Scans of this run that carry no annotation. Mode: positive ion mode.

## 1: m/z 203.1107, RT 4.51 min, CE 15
<x>128.064 137.059 137.063 145.088 146.074 153.068 162.890 174.093 177.101</x>
<intensity>230 110 274 173 142 163 144 999 144</intensity>

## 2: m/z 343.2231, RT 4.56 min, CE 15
<x>100.969 103.041 105.071 115.917 126.054 129.906 132.044 134.094 139.039 140.106 144.102 145.108 147.059 148.916 148.925 154.119 161.071 162.865 171.077 182.121 216.959 241.020 277.175 285.064 296.773 308.143 314.139 343.222</x>
<intensity>134 248 429 249 112 164 220 192 124 243 311 192 220 164 153 130 119 220 243 141 136 136 153 113 124 124 141 999</intensity>

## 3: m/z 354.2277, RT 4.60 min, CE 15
<x>105.068 121.064 123.015 126.999 134.976 136.931 143.046 143.953 146.077 154.994 157.101 163.129 175.011 179.017 181.073 184.055 196.183 197.109 205.077 207.878 210.090 233.084 235.117 243.072 248.117 250.087 302.892 338.233</x>
<intensity>819 410 512 538 410 692 563 461 512 563 487 819 435 538 589 512 666 461 615 999 487 615 435 461 690 666 717 563</intensity>

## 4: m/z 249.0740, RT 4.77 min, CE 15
<x>103.052 107.974 120.080 129.065 132.092 132.903 133.904 145.064 145.103 146.098 148.927 149.908 150.905 150.910 150.915 152.916 159.085 160.021 161.060 167.917 168.860 168.911 168.925 177.072 185.928 193.079 207.064 209.935</x>
<intensity>118 113 196 137 98 659 92 232 227 124 113 999 95 165 435 160 113 252 128 731 273 139 129 102 118 88 108 108</intensity>

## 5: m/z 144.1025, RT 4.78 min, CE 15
<x>127.056 128.326 144.102</x>
<intensity>250 416 999</intensity>

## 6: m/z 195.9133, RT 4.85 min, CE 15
<x>108.943 109.052 116.052 116.927 117.937 122.097 128.062 133.958 134.040 138.066 138.965 142.932 143.082 153.070 167.930 168.148 192.869</x>
<intensity>368 333 333 263 456 648 824 263 999 386 280 298 263 543 561 333 263</intensity>

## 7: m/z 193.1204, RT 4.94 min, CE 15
<x>107.086 113.962 117.072 133.053 133.101 133.911 136.048 138.065 152.863 153.053 153.906 154.911</x>
<intensity>666 799 555 444 999 311 533 377 666 710 311 311</intensity>

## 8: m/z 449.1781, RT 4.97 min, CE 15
<x>130.085 131.087 138.092 138.995 141.072 153.020 193.056 203.142 234.986 243.938 255.216 273.143 276.167 278.957 284.100 286.111 286.119 288.128 291.761 301.077 308.817 325.877 327.812 329.858 357.763 389.236 443.115 449.178</x>
<intensity>7 7 11 17 10 9 7 9 8 7 14 16 8 9 7 12 34 9 12 18 10 10 10 13 8 11 8 999</intensity>

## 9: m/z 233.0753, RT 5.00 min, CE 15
<x>110.970 116.060 123.084 132.905 133.911 135.120 143.088 147.984 147.996 148.981 149.907 150.912 150.918 151.921 168.928 170.067 177.903 189.810 190.137 197.998 202.077 210.873 211.003 216.980</x>
<intensity>166 161 91 999 252 226 85 107 81 102 124 139 97 90 111 107 75 204 91 97 102 236 81 102</intensity>

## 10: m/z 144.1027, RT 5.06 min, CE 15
<x>105.004 128.062 144.102</x>
<intensity>382 244 999</intensity>

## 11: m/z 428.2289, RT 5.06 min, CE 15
<x>117.069 121.064 157.099 160.124 168.168 174.033 179.141 189.128 200.958 230.856 234.090 242.001 253.003 254.178 256.093 262.805 273.129 277.123 298.032 304.077 306.978 316.837 324.013 326.974 340.094 370.833 389.766 394.794</x>
<intensity>999 449 367 469 856 632 591 449 326 489 775 347 326 408 469 387 510 408 347 428 612 408 367 428 387 387 347 652</intensity>

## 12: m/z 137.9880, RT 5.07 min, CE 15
<x>103.004 124.008</x>
<intensity>999 896</intensity>

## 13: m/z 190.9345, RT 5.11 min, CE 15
<x>107.051 108.056 120.092 130.909 135.117 136.087 137.060 166.066</x>
<intensity>846 721 743 524 500 624 999 475</intensity>

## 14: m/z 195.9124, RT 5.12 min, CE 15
<x>115.965 118.919 120.958 136.893 136.930 155.089 166.932</x>
<intensity>937 780 746 687 593 999 810</intensity>

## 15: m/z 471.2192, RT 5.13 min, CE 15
<x>119.048 176.964 183.119 183.847 202.037 202.963 203.107 205.077 205.124 218.912 232.976 235.100 261.084 269.945 278.003 281.192 291.068 299.121 314.058 322.900 349.094 353.084 356.052 362.203 391.777 420.824 432.333 471.212</x>
<intensity>359 484 297 297 390 281 328 250 262 265 234 359 437 234 250 421 265 312 312 343 250 312 453 671 999 562 624 437</intensity>

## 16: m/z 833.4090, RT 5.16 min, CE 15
<x>229.153 230.159 321.848 414.489 473.467 473.716 562.100 574.179 600.251 624.771 639.528 658.217 659.895 661.541 676.800 687.314 688.108 707.526 739.726 743.008 743.355 748.507 759.308 787.970 795.355 799.572 827.641 828.516</x>
<intensity>786 340 398 349 495 369 534 349 524 456 359 650 446 534 330 378 592 601 340 553 446 330 456 999 378 340 514 437</intensity>

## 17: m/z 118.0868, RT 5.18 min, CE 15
<x>115.056 118.084</x>
<intensity>999 870</intensity>

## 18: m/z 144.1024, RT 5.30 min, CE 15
<x>120.018 120.073 128.064 130.073 144.100</x>
<intensity>802 863 999 818 681</intensity>

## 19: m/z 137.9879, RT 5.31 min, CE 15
<x>100.959 102.668 104.062</x>
<intensity>652 825 999</intensity>

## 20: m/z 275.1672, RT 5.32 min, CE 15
<x>105.072 123.117 129.080 131.914 132.904 133.913 149.905 149.910 150.012 150.905 150.917 151.916 151.922 154.076 156.894 158.107 160.074 167.918 173.053 175.007 176.157 178.163 185.924 195.070 201.047 219.063 239.878 267.908</x>
<intensity>905 236 212 311 976 905 441 557 321 481 778 543 999 552 212 269 297 820 707 523 226 382 255 311 594 566 637 240</intensity>

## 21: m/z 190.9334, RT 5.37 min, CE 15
<x>103.057 107.076 115.057 129.065 130.074 131.886 149.079 151.031 153.003 161.060 175.077 178.008 178.083</x>
<intensity>624 468 593 593 687 999 468 497 468 468 937 468 523</intensity>

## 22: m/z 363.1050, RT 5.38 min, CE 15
<x>120.080 121.105 132.050 139.051 148.124 152.106 165.975 172.223 176.941 185.060 194.990 206.004 208.004 212.090 213.167 217.133 219.054 222.010 227.110 228.010 249.019 252.020 263.751 275.058 276.103 280.873 287.848 323.057</x>
<intensity>547 690 619 999 547 547 642 856 380 357 357 523 761 666 380 785 833 380 428 428 500 500 473 452 690 476 619 523</intensity>

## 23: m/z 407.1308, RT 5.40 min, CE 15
<x>102.044 131.965 132.010 133.104 151.075 157.099 173.131 178.055 185.973 191.107 194.126 207.006 213.088 216.001 216.079 218.091 233.115 233.120 243.161 247.101 251.138 257.751 269.147 275.067 277.022 293.094 304.099 320.037</x>
<intensity>272 274 258 193 250 185 250 177 240 274 201 226 274 185 177 459 773 999 193 226 330 403 507 258 177 274 258 314</intensity>

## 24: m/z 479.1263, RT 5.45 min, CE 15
<x>129.070 153.022 159.119 165.025 191.890 219.052 226.053 248.965 253.073 259.102 285.149 286.115 290.786 296.903 303.090 304.094 305.095 305.172 310.082 335.042 345.094 349.835 355.961 359.129 363.222 399.211 462.316 479.125</x>
<intensity>57 366 58 217 60 117 66 56 55 130 64 55 66 98 999 87 92 115 55 62 75 68 51 53 55 66 53 337</intensity>

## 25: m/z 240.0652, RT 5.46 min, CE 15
<x>105.069 105.073 107.095 108.093 115.052 115.056 116.090 117.974 126.971 128.063 134.893 135.910 136.991 142.065 143.088 151.074 151.079 151.141 155.089 155.952 170.062 173.985 176.010 203.035 212.010 213.088 215.042 238.109</x>
<intensity>695 303 579 290 201 999 469 393 393 393 493 406 476 366 414 606 428 310 538 455 828 414 393 414 310 807 579 538</intensity>

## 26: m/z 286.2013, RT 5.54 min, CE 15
<x>105.070 113.908 120.082 129.058 131.087 132.905 133.979 141.963 144.100 149.907 151.994 156.093 164.059 166.011 166.934 171.864 176.963 184.089 187.077 192.867 202.045 209.876 211.778 229.875 235.003 243.061 253.882 267.113</x>
<intensity>538 365 480 361 517 864 365 708 384 423 423 403 538 403 879 384 500 461 384 442 538 999 384 461 365 461 634 442</intensity>

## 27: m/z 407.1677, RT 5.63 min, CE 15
<x>126.967 130.084 134.055 135.084 143.085 211.151 217.160 224.866 231.138 232.134 232.140 233.113 233.120 234.123 235.123 235.133 245.267 246.127 248.854 266.135 269.070 275.109 286.789 301.368 318.930 323.855 332.705 343.241</x>
<intensity>150 212 702 150 176 238 207 160 999 116 223 158 131 186 114 263 160 181 186 170 181 119 119 196 160 134 114 258</intensity>

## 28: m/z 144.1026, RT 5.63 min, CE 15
<x>104.009 105.410 115.314 116.362 128.065 144.106</x>
<intensity>799 542 475 400 913 999</intensity>

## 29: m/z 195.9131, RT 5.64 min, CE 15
<x>105.069 113.964 117.071 135.118 140.095 140.998 153.074 159.116 182.084 190.125</x>
<intensity>543 999 586 413 586 369 717 673 456 478</intensity>

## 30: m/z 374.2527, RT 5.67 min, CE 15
<x>116.964 124.122 136.053 154.065 161.004 174.106 184.074 188.984 197.081 197.120 203.020 221.083 224.865 225.187 234.011 236.147 251.108 258.033 266.977 285.153 287.121 293.790 304.141 327.296 328.183</x>
<intensity>461 615 845 596 807 381 615 365 461 615 480 365 365 460 442 442 288 384 653 384 500 288 423 327 999</intensity>

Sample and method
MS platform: Waters SYNAPT G2-S
